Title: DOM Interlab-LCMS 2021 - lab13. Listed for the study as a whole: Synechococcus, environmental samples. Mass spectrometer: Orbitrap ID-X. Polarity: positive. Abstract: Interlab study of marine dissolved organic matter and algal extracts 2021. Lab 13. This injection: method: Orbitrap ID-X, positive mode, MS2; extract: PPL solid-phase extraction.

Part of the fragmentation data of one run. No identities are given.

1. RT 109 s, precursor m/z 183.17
57.00|121
73.01|205
81.15|33
91.04|112
95.18|32
99.14|20
114.08|999
119.09|87
123.20|74
124.20|37
132.11|587
142.10|114
155.14|75
160.13|185
183.17|23
183.28|30
183.29|46
183.33|44

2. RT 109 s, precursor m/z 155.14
67.12|63
73.01|824
73.15|37
81.15|39
85.15|28
91.04|699
95.14|61
95.18|28
109.07|93
109.17|33
114.08|999
114.20|81
127.20|23
132.11|234
155.14|23
155.19|30
155.22|37
155.31|71

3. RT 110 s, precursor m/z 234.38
85.11|5
91.04|6
114.08|14
128.20|11
132.10|7
142.23|13
147.25|34
152.09|5
160.26|14
170.12|10
174.26|12
188.29|108
189.11|12
190.31|14
194.12|13
203.28|14
206.32|13
212.15|23
216.32|23
217.31|13
234.34|302
234.38|999
234.40|17
234.42|40
234.45|13

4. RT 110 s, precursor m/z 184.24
57.00|24
66.10|126
73.01|22
78.11|138
86.12|22
87.13|52
96.14|44
106.13|327
110.17|40
114.08|80
115.08|40
124.16|78
124.20|70
124.24|64
125.18|25
128.18|108
142.12|31
142.19|999
142.23|29
152.26|155
170.21|908
184.24|313
184.28|39
184.32|195
184.35|92

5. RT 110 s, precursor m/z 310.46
59.11|51
70.13|32
103.14|15
135.18|65
146.85|20
161.26|99
177.23|21
209.32|40
232.33|24
265.38|36
278.40|82
292.44|29
292.48|33
293.40|77
293.44|33
310.43|60
310.46|999
310.47|309
310.51|608
310.54|40

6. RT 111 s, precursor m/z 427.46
71.16|27
85.19|31
101.16|23
111.15|37
129.18|44
147.21|29
173.54|26
197.25|14
212.27|21
241.36|22
244.32|22
269.38|412
270.38|42
271.40|181
283.41|23
285.39|31
299.42|40
300.43|25
412.42|13
427.46|999

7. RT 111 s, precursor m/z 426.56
173.55|29
197.25|20
212.27|49
213.30|46
216.30|25
239.34|45
241.36|64
244.32|53
251.35|25
253.37|44
257.33|44
269.38|999
271.40|420
283.41|60
285.39|77
299.42|138
300.43|69
409.53|25

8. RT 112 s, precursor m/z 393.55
68.99|80
70.13|110
71.16|101
85.86|96
89.89|85
95.01|85
149.17|304
150.17|248
151.18|85
154.20|95
168.20|84
173.54|272
173.55|406
197.32|107
235.00|86
252.01|84
271.36|111
294.43|111
331.46|107
353.48|121
375.49|122
376.52|183
377.51|151
393.46|913
393.48|142
393.52|492
393.56|999
393.59|669

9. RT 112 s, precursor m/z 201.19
57.00|31
57.09|32
67.12|54
73.01|90
79.13|35
81.11|34
81.15|122
91.14|38
93.16|35
95.18|140
105.17|61
114.08|170
115.09|34
116.09|170
119.20|53
121.22|42
123.20|219
132.11|999
133.09|72
134.12|81
141.19|29
141.19|32
142.10|31
150.13|568
151.23|135
155.14|45
156.13|85
160.13|185
173.17|70
173.54|75
178.13|62
178.16|227
201.17|33
201.23|40
201.30|46
201.35|54

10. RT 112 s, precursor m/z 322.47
84.13|32
85.11|17
96.14|23
97.12|20
98.16|41
109.14|17
126.18|146
127.17|19
138.19|593
144.21|114
168.23|147
173.54|36
186.26|164
290.41|70
305.42|58
305.45|27
322.45|86
322.48|379
322.52|999
322.56|35

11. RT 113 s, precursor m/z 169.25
53.09|295
55.07|118
67.12|252
68.08|75
69.10|59
81.11|607
81.15|573
91.14|167
95.14|285
95.18|277
109.14|240
109.15|71
109.17|648
115.09|199
123.20|339
127.20|242
128.15|133
137.16|999
137.20|205
146.17|87
151.23|177
151.27|308
161.12|59
169.22|476
169.25|441
169.26|301
169.30|438
169.31|198

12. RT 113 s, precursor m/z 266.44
93.16|390
101.00|206
107.19|395
121.11|200
124.16|288
135.21|393
164.31|368
173.54|956
173.55|658
180.28|463
190.27|337
194.31|390
208.30|513
208.34|839
213.05|240
222.37|376
227.03|221
228.74|206
235.13|258
250.35|859
250.38|324
250.39|999
250.43|425

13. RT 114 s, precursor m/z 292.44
70.13|15
95.11|13
96.18|59
99.14|16
127.16|17
159.22|59
173.12|9
173.54|46
228.36|24
230.33|21
233.31|25
234.34|17
246.36|15
251.30|39
256.39|21
274.42|161
275.37|31
292.41|116
292.44|999
292.48|456

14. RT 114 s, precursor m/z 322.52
85.11|10
97.12|12
109.14|9
123.23|36
126.18|47
138.19|241
144.21|45
144.24|17
168.23|51
173.54|27
186.26|65
192.36|27
290.41|25
304.49|22
305.42|45
305.45|19
322.45|67
322.48|155
322.52|999

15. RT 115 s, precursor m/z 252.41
59.11|28
69.00|11
97.12|12
124.20|32
126.10|14
126.14|51
132.10|13
162.25|31
164.31|61
166.29|37
173.54|56
178.26|35
192.29|77
206.28|39
220.28|17
220.31|34
234.34|190
234.38|29
252.30|15
252.34|30
252.37|393
252.41|999
252.45|181

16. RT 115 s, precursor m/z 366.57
74.13|136
88.16|68
100.17|305
101.16|72
112.19|103
112.92|38
114.14|40
121.15|37
126.22|79
136.20|116
139.18|43
149.86|39
169.22|40
173.54|252
174.29|999
215.14|48
307.43|70
334.52|121
349.45|82
349.49|240
366.52|368
366.55|912
366.58|320

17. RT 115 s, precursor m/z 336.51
80.11|17
85.11|22
89.15|106
99.14|34
127.16|27
139.18|24
146.84|22
146.85|27
146.86|22
151.25|35
173.54|36
184.02|23
239.39|49
259.36|58
273.15|26
287.39|46
295.42|33
301.42|37
305.41|73
318.49|30
319.41|32
319.44|162
336.48|235
336.51|999
336.55|223

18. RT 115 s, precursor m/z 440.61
84.13|257
88.02|59
97.12|58
99.14|107
111.15|111
126.18|999
127.16|424
134.02|60
138.19|624
144.21|157
155.19|81
161.00|62
168.23|291
169.22|83
173.55|400
186.26|482
187.25|411
204.29|825
258.06|63
266.29|65
346.25|60
405.52|109
423.55|170
423.59|86
440.59|110
440.63|142
440.67|104

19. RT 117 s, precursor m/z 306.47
83.16|19
96.18|171
119.20|24
137.20|44
171.31|14
173.54|32
191.26|27
227.12|11
228.36|38
246.39|19
255.14|8
256.39|41
260.42|13
274.42|206
283.16|7
287.24|6
289.41|34
306.44|107
306.47|999
306.51|248

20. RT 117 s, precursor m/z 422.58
76.98|52
84.13|233
99.14|194
111.15|125
115.99|40
125.06|49
126.18|999
127.16|517
138.19|730
143.18|49
144.21|389
149.17|117
155.19|184
159.22|165
168.23|194
169.22|109
173.54|233
186.26|585
187.25|573
204.29|480
234.24|53
287.12|46
343.27|48
375.35|47
405.53|143
422.57|150
422.61|357
422.64|196
422.67|106

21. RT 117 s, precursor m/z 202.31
55.11|353
59.11|213
83.13|999
86.15|374
98.16|265
107.19|346
110.17|226
111.15|450
116.09|72
128.20|411
132.11|164
142.23|207
146.84|88
146.85|89
146.86|83
156.29|340
191.98|62
202.29|441
202.31|198
202.32|545
202.34|554
202.38|192

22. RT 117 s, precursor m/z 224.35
57.00|77
58.12|40
60.14|21
73.01|129
79.13|50
91.04|53
91.14|44
93.16|185
114.08|999
121.18|74
132.11|599
133.09|28
142.10|373
155.14|89
156.13|53
160.13|635
165.22|131
178.13|42
178.16|21
183.17|70
201.17|28
206.32|24
210.28|23
224.31|32
224.35|370
224.39|495
224.42|21

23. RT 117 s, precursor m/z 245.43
69.14|152
79.13|67
96.18|103
97.06|21
97.16|53
110.17|43
114.20|999
115.09|48
115.19|53
122.14|29
132.23|261
133.11|22
135.25|37
142.19|61
177.15|98
182.23|36
205.17|23
227.40|163
228.39|636
231.39|37
245.37|72
245.41|147
245.43|899

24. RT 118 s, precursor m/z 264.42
112.19|52
113.13|14
115.13|15
123.17|17
126.18|56
127.16|17
128.20|34
131.14|48
137.16|24
145.21|71
154.20|15
169.22|85
173.55|41
190.31|42
204.30|62
204.34|37
214.32|40
232.33|53
246.36|60
246.39|53
247.35|52
264.38|557
264.42|999
264.46|329

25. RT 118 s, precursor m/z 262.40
65.10|56
69.10|22
70.13|25
95.14|53
101.12|22
123.17|19
129.14|116
131.16|28
135.18|18
139.18|14
142.19|34
159.18|28
167.24|44
169.17|49
173.54|24
173.55|28
188.28|24
199.29|24
201.23|60
202.29|25
212.30|26
244.37|48
262.37|101
262.40|999
262.44|408
262.51|68

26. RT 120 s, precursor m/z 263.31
65.10|271
67.12|68
79.13|74
81.11|32
91.14|85
93.13|34
95.14|151
99.10|86
101.12|62
109.17|82
113.13|72
123.17|61
129.14|403
131.16|148
133.16|40
135.18|74
137.20|83
141.15|80
151.19|31
157.16|32
159.18|50
165.22|125
169.17|98
171.19|77
201.23|230
231.34|104
245.34|80
245.37|137
246.34|113
263.31|61
263.36|246
263.40|999
263.44|134
263.44|117

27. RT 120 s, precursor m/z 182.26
57.00|41
67.12|42
73.01|51
91.04|27
94.16|75
95.14|39
95.18|42
113.08|57
114.08|404
117.09|107
118.10|30
122.14|30
122.18|58
123.17|27
131.11|24
132.10|65
134.18|112
136.09|28
140.13|107
141.10|23
141.14|29
142.10|76
150.20|76
164.23|46
164.27|124
165.19|43
167.19|23
168.23|999
182.23|477
182.24|39
182.26|330
182.30|168
182.31|62
182.32|52
182.33|320
182.37|44

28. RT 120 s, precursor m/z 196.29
70.13|21
73.01|363
91.04|253
109.07|25
114.08|999
132.11|219
136.21|55
164.23|35
196.29|30
196.30|24
196.33|36
196.36|115

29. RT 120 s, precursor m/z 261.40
55.11|37
72.15|999
84.13|628
110.17|31
116.19|62
118.20|640
144.21|304
156.26|51
173.54|45
184.28|95
198.31|163
243.35|95
244.36|198
261.38|258
261.40|209
261.42|63

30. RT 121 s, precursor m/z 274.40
56.11|326
72.15|163
74.13|131
84.13|135
86.18|145
88.16|579
94.16|115
139.18|101
143.26|154
151.19|78
167.20|102
172.21|78
173.54|112
214.32|314
256.37|254
274.38|112
274.40|228
274.42|999
274.44|256
274.45|434

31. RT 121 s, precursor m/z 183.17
57.00|139
73.01|201
81.15|28
91.04|111
95.18|39
109.07|26
109.17|24
114.08|999
119.06|22
119.09|79
123.20|86
132.11|537
137.23|26
142.10|123
142.12|25
155.14|71
160.13|182
169.24|21
183.28|31
183.29|33
183.33|36

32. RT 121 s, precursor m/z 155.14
55.11|26
67.12|57
73.01|792
73.15|61
81.11|24
81.15|49
91.04|682
95.14|71
95.18|27
109.07|67
109.17|34
109.21|36
111.15|23
114.08|999
114.20|98
127.20|30
132.11|246
137.20|22
137.24|30
155.19|20
155.22|45
155.26|43
155.31|84

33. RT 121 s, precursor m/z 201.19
57.00|64
57.09|48
67.12|42
73.01|32
79.13|39
81.15|136
91.04|22
95.18|149
99.14|35
105.17|67
109.17|38
114.08|236
115.06|43
115.09|39
116.09|390
119.20|62
123.20|202
132.10|999
133.09|49
134.12|53
136.08|21
137.20|39
137.23|44
138.10|38
142.10|63
150.13|199
151.23|188
155.22|51
156.13|60
157.14|26
160.10|23
160.13|315
178.13|53
178.16|81
201.30|93
201.35|61

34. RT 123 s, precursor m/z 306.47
81.11|9
83.16|28
85.11|8
96.18|194
119.20|25
126.18|24
137.20|49
168.23|23
185.26|19
227.12|16
227.15|9
228.36|37
256.39|45
258.37|19
261.38|19
274.42|204
289.40|50
306.44|128
306.47|999
306.51|220

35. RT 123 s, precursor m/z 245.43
55.07|28
69.14|168
79.13|71
93.16|37
96.18|94
97.06|21
97.16|61
107.19|35
114.20|999
115.09|56
115.19|63
132.23|234
133.11|30
135.25|46
177.15|99
227.40|141
228.39|662
231.39|42
245.37|149
245.41|225
245.43|894

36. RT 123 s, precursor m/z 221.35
62.97|10
95.14|26
105.89|8
112.08|46
130.11|23
140.10|15
146.23|131
158.13|27
160.26|27
161.26|24
163.25|69
164.26|67
173.55|22
175.30|219
179.26|21
188.28|42
199.77|8
203.32|405
221.31|77
221.35|999
221.37|18
221.38|39
221.39|22

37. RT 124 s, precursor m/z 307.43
96.18|96
146.84|28
146.85|34
169.22|29
214.32|61
218.33|102
230.35|57
245.37|97
257.38|64
258.37|331
261.38|59
263.40|54
275.42|84
278.41|169
289.40|220
290.43|56
302.69|26
307.43|999
307.47|708
307.51|156

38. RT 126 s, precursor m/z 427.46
71.16|58
85.19|56
101.16|52
111.15|61
129.18|95
147.21|57
173.54|25
197.25|13
212.27|20
269.38|434
269.48|37
270.38|37
271.40|195
285.39|28
299.42|64
300.43|29
405.44|23
412.42|14
427.46|999
427.49|11
427.60|33
427.64|26
427.67|9

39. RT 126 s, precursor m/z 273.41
56.11|44
70.13|999
84.13|48
88.16|71
111.15|34
115.15|25
116.19|73
144.21|98
173.54|32
176.27|360
213.33|38
214.32|44
219.18|24
231.36|48
273.40|43
273.42|250
273.43|102
273.45|37

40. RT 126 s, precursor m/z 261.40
55.11|50
56.11|24
61.07|77
72.15|999
75.10|20
84.13|727
95.18|193
116.19|78
118.20|708
144.21|350
156.26|54
184.28|104
198.31|169
211.32|23
243.35|71
244.36|195
261.38|161
261.41|307
